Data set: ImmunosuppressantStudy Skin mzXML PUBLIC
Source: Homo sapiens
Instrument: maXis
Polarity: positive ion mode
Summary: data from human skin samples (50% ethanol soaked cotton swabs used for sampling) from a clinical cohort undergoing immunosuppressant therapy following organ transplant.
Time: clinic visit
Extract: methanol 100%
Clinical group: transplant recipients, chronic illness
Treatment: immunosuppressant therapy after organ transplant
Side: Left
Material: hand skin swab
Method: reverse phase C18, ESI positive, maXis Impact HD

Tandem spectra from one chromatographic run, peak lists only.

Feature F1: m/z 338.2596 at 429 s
very strong (above 60% of base peak) at m/z 224.1286.
strong (25-60%) at m/z 336.2539.
medium (5-25%) at m/z 225.1315 195.0882 150.0919.
weak (below 5%) at m/z 194.0817 152.1068.

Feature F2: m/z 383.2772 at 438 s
very strong (above 60% of base peak) at m/z 383.2760.
medium (5-25%) at m/z 339.3490 338.3420 311.2852 236.1226 215.0943 214.1666 195.0966 147.0839 145.0405.

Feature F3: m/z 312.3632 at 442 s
very strong (above 60% of base peak) at m/z 312.3625.
medium (5-25%) at m/z 216.0447 199.0554 191.1064 167.0451 162.0942 115.9812 108.0553 100.0490 99.0474.

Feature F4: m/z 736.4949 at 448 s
very strong (above 60% of base peak) at m/z 734.1113 733.4524 221.1365 177.1089 133.0835.
strong (25-60%) at m/z 519.3621 377.2113 312.2954 311.2936 89.0592.

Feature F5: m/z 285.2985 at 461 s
very strong (above 60% of base peak) at m/z 285.2980.
medium (5-25%) at m/z 224.2045 135.1149 132.0857 121.1009 109.1087 108.0876 95.0885 93.0931 88.0594.

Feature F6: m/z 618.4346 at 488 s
very strong (above 60% of base peak) at m/z 597.5574 540.0088 477.9863 377.2179 375.1950 133.0865.
strong (25-60%) at m/z 615.4121 313.2692 219.2088 177.1082.

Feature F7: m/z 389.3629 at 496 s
very strong (above 60% of base peak) at m/z 149.0239.
medium (5-25%) at m/z 296.3325 167.0338 150.0275 124.0767 121.0256.
weak (below 5%) at m/z 129.0614 101.0575.

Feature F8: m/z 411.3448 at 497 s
very strong (above 60% of base peak) at m/z 411.3435 301.1400.
strong (25-60%) at m/z 189.0158.
medium (5-25%) at m/z 228.2699 214.2505 163.1508 151.1133 149.0219 119.0837 93.0662.

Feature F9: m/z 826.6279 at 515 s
very strong (above 60% of base peak) at m/z 227.2009.
medium (5-25%) at m/z 824.5697 256.2376 255.2332 228.2032 199.1691.
weak (below 5%) at m/z 398.2319 133.0849 125.0972 118.0884.

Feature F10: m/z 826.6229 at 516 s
very strong (above 60% of base peak) at m/z 227.2009.
medium (5-25%) at m/z 255.2325 228.2030 199.1682.
weak (below 5%) at m/z 327.2607 189.1148.

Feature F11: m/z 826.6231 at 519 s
very strong (above 60% of base peak) at m/z 227.2012.
strong (25-60%) at m/z 283.2652.
medium (5-25%) at m/z 822.6000 573.3527 501.2844 255.2292 228.2085 199.1724 171.1350 133.0843.

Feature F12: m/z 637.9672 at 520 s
very strong (above 60% of base peak) at m/z 283.2630.
strong (25-60%) at m/z 636.4541 635.4445 310.2840 309.2790 231.1989 173.1545 117.0922 115.1139.
medium (5-25%) at m/z 311.2987.

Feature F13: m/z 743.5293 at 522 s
very strong (above 60% of base peak) at m/z 743.5288.
medium (5-25%) at m/z 741.5110 485.2810 431.2742 429.2501.
weak (below 5%) at m/z 517.3835 471.2845 459.2666 255.1090 141.0966.

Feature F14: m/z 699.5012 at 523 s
very strong (above 60% of base peak) at m/z 699.5005.
medium (5-25%) at m/z 417.2230 227.1265 183.1064 175.1147.
weak (below 5%) at m/z 697.4821 419.2400 361.2307 149.0937 125.0947.

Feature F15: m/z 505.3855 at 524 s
very strong (above 60% of base peak) at m/z 505.3851.
medium (5-25%) at m/z 457.2839 229.2154 227.2040 199.1700.
weak (below 5%) at m/z 503.3496 503.2795 261.1060 236.1227 147.1170.

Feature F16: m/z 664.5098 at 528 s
very strong (above 60% of base peak) at m/z 309.2795 283.2636 173.1538.
strong (25-60%) at m/z 662.4661 661.4672 505.3821 311.2937 115.1111.
medium (5-25%) at m/z 231.1962 174.1577.

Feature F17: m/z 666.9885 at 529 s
very strong (above 60% of base peak) at m/z 309.2790 283.2642 173.1537.
strong (25-60%) at m/z 429.2815 310.2825 115.1116.
medium (5-25%) at m/z 281.2466 233.1754 175.1333 117.0914.

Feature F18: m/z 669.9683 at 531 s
very strong (above 60% of base peak) at m/z 669.9682.
medium (5-25%) at m/z 417.2262 369.2590 361.2396 311.2978 309.2805 283.2617 173.1554 151.1108 115.1109.

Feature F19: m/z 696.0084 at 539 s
very strong (above 60% of base peak) at m/z 173.1538.
strong (25-60%) at m/z 311.2920 309.2780 289.2361 231.1955 117.0909 115.1123.
medium (5-25%) at m/z 371.2418 359.2141 233.1764.

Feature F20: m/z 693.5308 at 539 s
very strong (above 60% of base peak) at m/z 173.1532.
strong (25-60%) at m/z 691.4816 371.2372 309.2790 231.1951 117.0911 115.1119.
medium (5-25%) at m/z 310.2850 233.1737 175.1308.

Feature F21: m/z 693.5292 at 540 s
very strong (above 60% of base peak) at m/z 309.2783 173.1535.
strong (25-60%) at m/z 691.5056 690.5011 369.2549 310.2819 233.1759 231.1952 115.1124.
medium (5-25%) at m/z 174.1580.

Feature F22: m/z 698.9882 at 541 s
very strong (above 60% of base peak) at m/z 698.9869.
medium (5-25%) at m/z 429.2809 417.2241 415.2085 371.2430 359.2026 231.1980 173.1539 115.1145 107.0872.

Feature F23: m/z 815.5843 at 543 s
very strong (above 60% of base peak) at m/z 815.5850.
medium (5-25%) at m/z 813.5812 533.3532 227.1304.
weak (below 5%) at m/z 515.3293 319.1906 255.2312 228.2069 227.2013 167.1085.

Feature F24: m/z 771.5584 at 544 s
very strong (above 60% of base peak) at m/z 771.5582.
medium (5-25%) at m/z 769.5513 644.4371 643.4308 228.2044 227.2036.
weak (below 5%) at m/z 622.4500 401.2223 167.1068 154.0922.

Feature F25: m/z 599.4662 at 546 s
very strong (above 60% of base peak) at m/z 411.3618 317.1730.
strong (25-60%) at m/z 412.3637.
medium (5-25%) at m/z 318.1742 195.0998 183.1039 157.1026.
weak (below 5%) at m/z 597.4622 413.3668 315.1526.

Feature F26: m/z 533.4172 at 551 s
very strong (above 60% of base peak) at m/z 533.4158.
medium (5-25%) at m/z 531.3947 531.3566 282.2787 255.1229 249.1451 207.1030 181.1201 177.0932 175.1322.

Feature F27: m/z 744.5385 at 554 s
very strong (above 60% of base peak) at m/z 744.5369.
strong (25-60%) at m/z 401.2303 251.0876.
medium (5-25%) at m/z 742.5251 741.5347 632.4052 485.2858 402.2302 309.2792 290.1391.

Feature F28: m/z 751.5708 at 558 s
very strong (above 60% of base peak) at m/z 173.1540.
strong (25-60%) at m/z 749.5410 233.1733 117.0903 115.1121.
medium (5-25%) at m/z 487.3194 371.2352 231.1957 185.1326 175.1352.

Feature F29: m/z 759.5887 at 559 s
very strong (above 60% of base peak) at m/z 759.5919.
strong (25-60%) at m/z 757.5298 757.0261 756.5270.
medium (5-25%) at m/z 758.0319.
weak (below 5%) at m/z 447.2690 431.2713 343.1670 283.2628 211.0961.

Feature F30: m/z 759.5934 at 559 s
very strong (above 60% of base peak) at m/z 759.5945.
strong (25-60%) at m/z 757.0287 756.5268.
medium (5-25%) at m/z 758.0349 757.5311.
weak (below 5%) at m/z 447.2693 311.2977 283.2603 117.0914 101.0726.

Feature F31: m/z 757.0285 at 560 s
very strong (above 60% of base peak) at m/z 757.0277.
medium (5-25%) at m/z 485.3378 313.3094 311.2936 255.2685 255.2310 231.1966 174.1576 173.1529 117.0908.

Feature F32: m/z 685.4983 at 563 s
very strong (above 60% of base peak) at m/z 401.2296.
strong (25-60%) at m/z 685.5010.
medium (5-25%) at m/z 683.4858 403.2356 402.2340 347.2179.
weak (below 5%) at m/z 429.2646 317.1741 237.1121 183.1019.

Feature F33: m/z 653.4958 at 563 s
very strong (above 60% of base peak) at m/z 653.4948.
medium (5-25%) at m/z 651.4708 309.2795 283.2637 221.1155 163.1150 133.1014 107.0845 105.0689.
weak (below 5%) at m/z 183.1000.

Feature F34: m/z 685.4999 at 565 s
very strong (above 60% of base peak) at m/z 685.4998 401.2284.
strong (25-60%) at m/z 402.2304.
medium (5-25%) at m/z 683.4910 431.2800 403.2420 399.2121 348.2221 347.2175 283.2624.

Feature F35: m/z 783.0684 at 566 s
very strong (above 60% of base peak) at m/z 345.2028 173.1515 117.0909 115.1122.
strong (25-60%) at m/z 781.5412 499.2664 445.3040 231.1898 209.1172 125.0967.

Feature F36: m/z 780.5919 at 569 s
very strong (above 60% of base peak) at m/z 173.1530.
strong (25-60%) at m/z 777.5699 175.1311 117.0910 115.1112.
medium (5-25%) at m/z 482.3635 281.2451 233.1716 231.1939 174.1561.

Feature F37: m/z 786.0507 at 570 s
very strong (above 60% of base peak) at m/z 786.0511.
strong (25-60%) at m/z 173.1539.
medium (5-25%) at m/z 784.5343 783.5548 782.5911 563.2230 233.1743 231.1964 179.0811 117.0902.

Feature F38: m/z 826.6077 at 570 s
very strong (above 60% of base peak) at m/z 826.6056.
medium (5-25%) at m/z 823.6166 542.3519 348.2284 281.2480 255.2306 234.0885 165.0874 163.0893 133.0883.

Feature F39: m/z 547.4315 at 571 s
very strong (above 60% of base peak) at m/z 263.1617.
strong (25-60%) at m/z 547.4310.
medium (5-25%) at m/z 264.1656.

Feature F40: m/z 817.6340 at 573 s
very strong (above 60% of base peak) at m/z 817.6316 815.6058.
medium (5-25%) at m/z 814.5797 575.4260 533.3414 449.2792 251.1305 233.1712 151.0729 133.0850.

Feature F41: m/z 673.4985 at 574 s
very strong (above 60% of base peak) at m/z 673.4999.
strong (25-60%) at m/z 333.1634.
medium (5-25%) at m/z 671.4946 389.2302 363.2148 361.2314 359.2178 334.1705 333.1006 283.2611.

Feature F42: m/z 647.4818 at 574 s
very strong (above 60% of base peak) at m/z 647.4816.
medium (5-25%) at m/z 645.4781 363.2100 361.2310 345.2026 333.2039 317.1738 309.2787 283.2638 281.2464.

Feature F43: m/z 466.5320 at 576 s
very strong (above 60% of base peak) at m/z 466.5309.
medium (5-25%) at m/z 351.1968 288.1827 270.3120 205.0817 190.0998 163.0741 163.0563 150.1280 117.0908.

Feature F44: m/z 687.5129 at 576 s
very strong (above 60% of base peak) at m/z 687.5185 347.2208.
strong (25-60%) at m/z 685.4990 685.4323 403.2460 401.2261.
medium (5-25%) at m/z 684.4888 667.7830 375.2145 281.2391.

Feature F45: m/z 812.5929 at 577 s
very strong (above 60% of base peak) at m/z 810.6834 284.2603 255.2312 173.1547.
strong (25-60%) at m/z 809.6538 543.3928 307.2621 233.1765 231.1941 117.0882.

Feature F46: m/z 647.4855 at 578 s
very strong (above 60% of base peak) at m/z 647.4880.
strong (25-60%) at m/z 645.5020 363.2157 318.1723 281.2459.
medium (5-25%) at m/z 361.2328 347.2249 333.2030 317.1736 282.2548.

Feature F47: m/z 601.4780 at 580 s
very strong (above 60% of base peak) at m/z 261.1460.
strong (25-60%) at m/z 601.4770 263.1618 262.1491.
medium (5-25%) at m/z 599.4657 347.2125 345.2012 289.1771 275.1627 264.1660.

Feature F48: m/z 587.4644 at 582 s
very strong (above 60% of base peak) at m/z 331.2238.
strong (25-60%) at m/z 587.4639.
medium (5-25%) at m/z 584.4940 332.2276 283.2586 277.1800 262.1459 261.1494 234.1132 193.1159.

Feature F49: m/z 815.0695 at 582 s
very strong (above 60% of base peak) at m/z 815.0681.
strong (25-60%) at m/z 231.1938 173.1525.
medium (5-25%) at m/z 812.5676 531.3372 507.3689 501.2774 387.2773 371.2496 125.0990.

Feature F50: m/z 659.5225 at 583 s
very strong (above 60% of base peak) at m/z 347.2200.
strong (25-60%) at m/z 659.5166 361.2322 348.2226 309.2769.
medium (5-25%) at m/z 657.5012 373.2280 317.1742 283.2635 109.0978.

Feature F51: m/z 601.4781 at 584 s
very strong (above 60% of base peak) at m/z 261.1455.
strong (25-60%) at m/z 601.4760 275.1591.
medium (5-25%) at m/z 599.4612 347.2158 345.1989 289.1758 281.2452 263.1590 262.1528.

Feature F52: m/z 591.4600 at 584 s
very strong (above 60% of base peak) at m/z 591.4576.
medium (5-25%) at m/z 589.4756 589.3876 235.1167 233.1137.
weak (below 5%) at m/z 589.4432 588.3484 331.2463 175.1480 113.0614.

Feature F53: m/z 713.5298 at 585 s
very strong (above 60% of base peak) at m/z 401.2293.
strong (25-60%) at m/z 713.5298.
medium (5-25%) at m/z 711.5245 431.2749 403.2509 402.2360 345.2350 309.2780 281.2436 141.0900.

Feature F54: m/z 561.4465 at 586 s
very strong (above 60% of base peak) at m/z 263.1614.
medium (5-25%) at m/z 561.4512 559.5171 559.3859 281.1668 264.1624 217.1168.
weak (below 5%) at m/z 559.4238 287.1454 281.2867.

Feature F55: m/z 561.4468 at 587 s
very strong (above 60% of base peak) at m/z 263.1613.
medium (5-25%) at m/z 561.4451 559.5133 559.3862 264.2713 264.1646 217.1230 209.1198.
weak (below 5%) at m/z 515.3177 282.2776.

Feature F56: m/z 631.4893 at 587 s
very strong (above 60% of base peak) at m/z 347.2177.
strong (25-60%) at m/z 631.4844 283.2635 255.2322.
medium (5-25%) at m/z 629.5118 629.4679 348.2212 293.1706 291.1617 233.0803.

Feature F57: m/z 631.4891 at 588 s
very strong (above 60% of base peak) at m/z 347.2195.
strong (25-60%) at m/z 631.4895.
medium (5-25%) at m/z 629.4828 349.2247 348.2226 319.1903 283.2625 263.1644 255.2321 227.2005.

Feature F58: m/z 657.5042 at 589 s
very strong (above 60% of base peak) at m/z 317.1729.
strong (25-60%) at m/z 657.5057.
medium (5-25%) at m/z 373.2359 361.2342 359.2166 347.2204 345.2024 343.2232 318.1778 255.2344.

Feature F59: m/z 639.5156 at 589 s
very strong (above 60% of base peak) at m/z 639.5167 283.2624.
strong (25-60%) at m/z 637.5318 311.2948 309.2776 284.2666.
medium (5-25%) at m/z 327.1917 310.2819 299.1588 255.2362.

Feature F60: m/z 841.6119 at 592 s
very strong (above 60% of base peak) at m/z 841.6021 839.6292 173.1514.
strong (25-60%) at m/z 838.6325 283.2628 233.1746 231.1976 175.1331 117.0902 115.1108.

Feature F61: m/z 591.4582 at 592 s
very strong (above 60% of base peak) at m/z 591.4595.
strong (25-60%) at m/z 255.2345.
medium (5-25%) at m/z 589.5187 589.4783 589.4420 323.1467 311.3139 310.3168 249.1444 204.0989.

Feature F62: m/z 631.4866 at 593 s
very strong (above 60% of base peak) at m/z 347.2198.
strong (25-60%) at m/z 209.0790.
medium (5-25%) at m/z 631.4825 348.2202 283.2639 255.2307 227.2006.
weak (below 5%) at m/z 629.4749 349.2250 347.2868.

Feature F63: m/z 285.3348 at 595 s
very strong (above 60% of base peak) at m/z 285.3351.
strong (25-60%) at m/z 240.2324.
